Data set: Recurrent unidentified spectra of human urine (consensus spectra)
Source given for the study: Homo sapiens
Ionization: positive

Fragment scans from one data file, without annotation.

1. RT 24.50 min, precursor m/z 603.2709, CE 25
415.1649 100
245.0698 13
263.0807 4
173.8829 3
369.2384 3
137.0975 3
90.8706 3
434.7312 3
405.9900 3
282.0242 3
308.1755 3

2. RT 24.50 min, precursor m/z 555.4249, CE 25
555.4238 100
343.8024 8
312.2977 5
481.5167 4
100.9141 4
485.9131 4
240.7838 4
453.3436 4
151.0243 4
89.0564 4
199.1329 4
236.8402 4
310.2940 2
55.0847 2

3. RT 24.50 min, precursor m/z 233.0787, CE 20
233.0794 100
163.0284 13
215.0896 10
207.0545 8
189.0437 7
153.0290 7
145.0177 4
206.9124 3
84.9599 3
194.9119 3
121.1014 3
101.9389 2
156.1567 2
100.9237 2

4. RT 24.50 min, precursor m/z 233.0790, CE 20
233.0793 100
163.0279 10
215.0893 9
207.0542 9
189.0435 4
145.0174 4
153.0292 4
119.0015 4
186.2326 4
175.1312 4
112.1419 3
169.1047 3
162.8018 3
76.0625 3
56.0696 3
210.8992 3
59.9204 2
60.8942 2

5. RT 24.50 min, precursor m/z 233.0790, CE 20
233.0795 100
207.0543 14
163.0282 11
189.0439 7
215.0897 7
178.2260 5
153.0289 5
175.1315 5
212.9225 5
194.9112 4
119.0019 4
96.9220 4
174.1288 3
145.0268 3
99.9263 3
179.9195 3
189.8983 2
204.0556 2
81.0703 2

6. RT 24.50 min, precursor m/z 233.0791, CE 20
233.0795 100
163.0282 14
207.0543 13
178.2276 8
153.0291 7
215.0894 7
175.1320 5
189.0440 4
194.9106 4
111.9203 4
106.1405 3
186.0439 3
135.8723 3
190.2013 2

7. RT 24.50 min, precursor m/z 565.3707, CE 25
565.3713 100
89.0575 1

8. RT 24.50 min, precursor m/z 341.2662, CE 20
341.2664 100
318.1211 3
294.8363 2
276.8735 2
152.9472 2
295.8951 2
256.7122 2
211.8902 1
244.9276 1
93.9555 1
85.0365 1
65.9861 1
313.9731 1
56.9144 1

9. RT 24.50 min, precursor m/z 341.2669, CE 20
341.2664 100
323.2749 3
170.9569 2
152.9471 2
294.8362 2
276.8611 2
298.2090 2
206.8961 2
80.9478 2
192.1120 2
162.8284 2
297.8525 2
213.1114 2
166.9573 1
245.0062 1
307.3551 1

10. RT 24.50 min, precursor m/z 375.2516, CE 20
375.2512 100
90.9769 8
80.9479 3
260.8895 2
302.0503 2
355.3764 2
208.1365 2
214.9190 2
302.9839 2
226.9540 2
337.1742 2
216.9006 1

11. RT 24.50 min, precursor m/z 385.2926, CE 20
385.2924 100
178.2283 6
90.9765 5
236.9279 4
80.9479 3
208.9328 3
321.8496 2
64.0771 2
184.1684 2
61.0396 2
294.0744 2
96.9124 2
347.1299 2
118.8650 2
218.0072 1
253.0639 1
57.0353 1
66.9196 1
113.1181 1
164.9360 1

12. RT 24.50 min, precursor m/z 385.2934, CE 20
385.2926 100
184.8889 5
90.9765 3
242.8473 2
228.9981 2
178.2275 1
316.9672 1
298.9125 1
226.9980 1
83.1074 1
361.9641 1
249.2637 1
121.0044 1
359.3995 1
102.0312 1
215.9377 1
339.1534 1
307.7699 1
308.7258 1
381.2773 1
58.9900 1
248.0505 1
76.0599 1
149.9381 1
55.0456 1
238.8693 1

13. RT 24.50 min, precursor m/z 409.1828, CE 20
409.1833 100
178.2253 8
80.9479 3
362.8092 3
220.9344 3
195.1218 3
170.1119 2
90.9769 2
135.0455 2
201.1283 2
62.9561 2
310.2434 1
262.7247 1
71.0119 1
89.1056 1
73.0169 1
245.9294 1
339.3805 1

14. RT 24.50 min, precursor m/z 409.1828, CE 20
409.1830 100
344.7978 10
90.9764 6
345.7971 4
220.9347 4
133.0928 3
81.9224 3
80.9476 3
189.7829 3
75.9085 3
213.8225 3
196.9203 2
73.9563 2
171.0957 2

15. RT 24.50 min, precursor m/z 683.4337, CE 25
683.4336 100
264.2680 13
265.2714 3
359.0280 2
184.0727 2
355.0694 2
282.2785 1
429.0883 1
89.0589 1
133.0851 1
252.2681 1
239.0943 1

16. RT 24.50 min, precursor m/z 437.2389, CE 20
437.2367 100
288.9222 2
220.9339 2
172.9682 1
288.1610 1
382.3726 1
178.2143 1
376.7507 1
268.8076 1
113.8956 1
51.9874 1

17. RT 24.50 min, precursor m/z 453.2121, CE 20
453.2105 100
430.1385 4
315.1915 3
89.0597 2
80.9476 2
86.9986 2
106.8658 2
255.0686 2
407.1236 2
141.0311 2
279.7929 2
118.1299 2
301.2960 2
122.1572 2
76.9909 1
169.1125 1

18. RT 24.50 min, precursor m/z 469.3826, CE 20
469.3792 100
287.1744 9
89.0597 2
284.1791 2
283.1759 2
267.9339 2
153.1668 1
104.9860 1

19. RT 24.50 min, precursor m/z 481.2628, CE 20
481.2631 100
178.2288 7
301.1056 4
418.8684 3
185.1931 3
393.2964 3
217.9910 3
122.0921 3
83.9241 3
53.9310 3
68.0554 2

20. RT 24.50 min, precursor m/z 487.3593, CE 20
487.3607 100
80.9479 5
178.2262 4
90.9767 4
98.9348 3
173.2037 3
358.8969 3
355.2602 3
408.0378 3
355.1333 3
82.0868 2
126.0121 2
65.9137 2
246.7426 2
78.0868 2
336.1194 2
140.8734 1

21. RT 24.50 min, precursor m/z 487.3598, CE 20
487.3600 100
450.1497 6
149.1769 6
138.1222 5
93.1198 5
160.0172 5
310.9729 5
75.0250 5
368.2558 5
146.1019 5
240.8629 5
298.0782 5
191.8719 5
123.1646 4
261.3273 3

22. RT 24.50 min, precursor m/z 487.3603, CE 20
487.3609 100
198.8209 6
265.7699 6
288.0699 5
346.3157 5
322.1764 5
334.2705 5
402.7050 5
344.2961 5
416.5090 5
334.7073 5
343.2301 5
152.8430 5
167.9763 4
213.1066 4
344.1033 4
228.0199 3
72.9779 3

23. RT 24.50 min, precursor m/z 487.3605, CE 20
487.3617 100
197.0925 3
217.9523 3
89.0602 2
284.8064 2
52.9090 1

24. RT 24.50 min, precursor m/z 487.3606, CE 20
487.3615 100
357.1478 3
178.2165 3
203.8560 2
348.9694 2
203.9598 2
194.9585 2
438.0759 2
77.8997 2
59.9457 2
304.0610 2
136.0606 2
205.2216 2
358.8141 2
52.0241 2
152.8776 1
70.0327 1
99.0419 1
453.3555 1

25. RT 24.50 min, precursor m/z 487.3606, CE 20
487.3610 100
178.2274 27
314.0248 8
315.7160 7
357.1471 7
62.8989 7
403.9095 7
403.9503 7
259.2105 7
335.7272 7
371.9628 7
62.0780 6
124.0459 6
74.0456 5
237.1911 4

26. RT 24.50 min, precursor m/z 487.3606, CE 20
487.3608 100
149.1954 3
474.2893 3
271.2906 3
373.3350 3
452.6547 3
133.0861 3
419.1324 3
440.8430 3
468.9438 3
174.0632 3
325.2382 3
411.4472 3
441.8448 3
380.1086 3
303.8691 3
241.7650 2
136.1185 2
78.8944 2

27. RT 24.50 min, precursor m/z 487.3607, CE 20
487.3617 100
84.9239 3
308.1591 3
324.2276 3
379.2599 2
142.1098 2
452.7339 2
133.0854 2
278.0004 2
280.8721 2
147.0927 2
288.1700 1

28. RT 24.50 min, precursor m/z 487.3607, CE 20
487.3614 100
372.3572 5
262.1183 5
93.9988 5
280.7562 5
421.8071 5
419.2499 4
455.2572 4
209.1490 4
238.8469 4
207.1162 4
90.9772 4
137.8373 4
129.8345 3
180.1021 3

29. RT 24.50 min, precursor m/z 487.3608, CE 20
487.3617 100
178.2256 4
272.3199 3
234.7493 3
106.1130 3
117.0853 3
303.3256 3
133.9854 3
193.7759 3
295.2217 3
170.2020 3
222.1181 3
132.8695 2
288.9199 2
267.8089 2
177.1720 2
71.8840 2
384.6590 2
357.0488 2
68.9908 2

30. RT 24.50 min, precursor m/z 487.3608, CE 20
487.3608 100
178.2145 8
312.6711 6
437.1245 6
175.1223 6
437.1581 5
252.2891 5
420.5043 5
98.1259 5
307.9653 5
123.8755 5
318.0647 4
110.0448 4
294.2186 4
361.9867 3
80.0252 3
98.8563 3

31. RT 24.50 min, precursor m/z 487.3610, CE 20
487.3613 100
283.2372 4
226.0193 3
153.8922 3
220.2768 3
239.9533 3
117.0013 3
67.9103 2
431.2697 2
138.9567 2
268.0406 2
257.3179 2
425.8716 2

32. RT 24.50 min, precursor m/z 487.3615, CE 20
487.3614 100
80.9477 5
178.1671 5
258.1650 5
372.0231 5
215.9279 5
441.8354 5
357.1502 5
387.1294 4
265.8736 4
314.3131 4
126.0020 4
467.7155 4
85.0206 4
461.8147 4
279.8674 4
83.9144 4
306.2061 3
51.9979 3

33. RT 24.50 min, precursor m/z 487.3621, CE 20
487.3617 100
284.8234 2
89.9011 2
483.8297 2
376.0447 2
442.1963 2
184.7972 2
293.8414 2
209.2027 2
483.9078 2
341.2189 2
283.3366 2
182.1836 2
238.7616 2
281.7542 2
106.8828 1
155.0038 1
137.0131 1

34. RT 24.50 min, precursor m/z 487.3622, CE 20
487.3620 100
178.2278 2
133.0866 2
342.2133 2
453.3305 2
209.1291 2
484.3569 2
85.8958 2
248.8698 2
334.3676 2
225.9489 2
384.9553 1
406.4873 1
455.2788 1
161.0316 1
69.0440 1
56.0311 1
177.8542 1

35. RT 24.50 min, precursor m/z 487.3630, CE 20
487.3609 100
453.7432 4
127.9707 4
318.0632 4
85.0952 4
372.8825 4
101.8751 4
165.0544 4

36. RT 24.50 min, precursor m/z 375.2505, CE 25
375.2505 100
90.9761 2
249.1093 1

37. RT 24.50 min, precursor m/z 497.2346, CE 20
497.2366 100
441.2113 5
377.7156 4
371.2783 4
322.0593 4
304.3481 4
481.3142 3
402.1012 3
260.9730 3
144.0374 3

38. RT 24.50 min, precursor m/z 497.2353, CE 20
497.2369 100
263.2132 5
241.0164 5
352.7691 4
352.2733 3
78.0584 3
168.7982 3

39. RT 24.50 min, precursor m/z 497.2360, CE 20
497.2362 100
441.2099 5
62.9931 4
292.0064 3
150.8815 3
229.7643 3
448.8716 3
476.4124 3
109.8580 3
318.7241 3
286.8380 3
73.9189 3
373.1120 2
225.2336 2
126.8400 2

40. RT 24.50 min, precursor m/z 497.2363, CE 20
497.2370 100
232.7905 5
242.2112 5
441.2144 5
269.9840 5
232.1276 4
285.2772 4
166.8742 3
59.9210 2
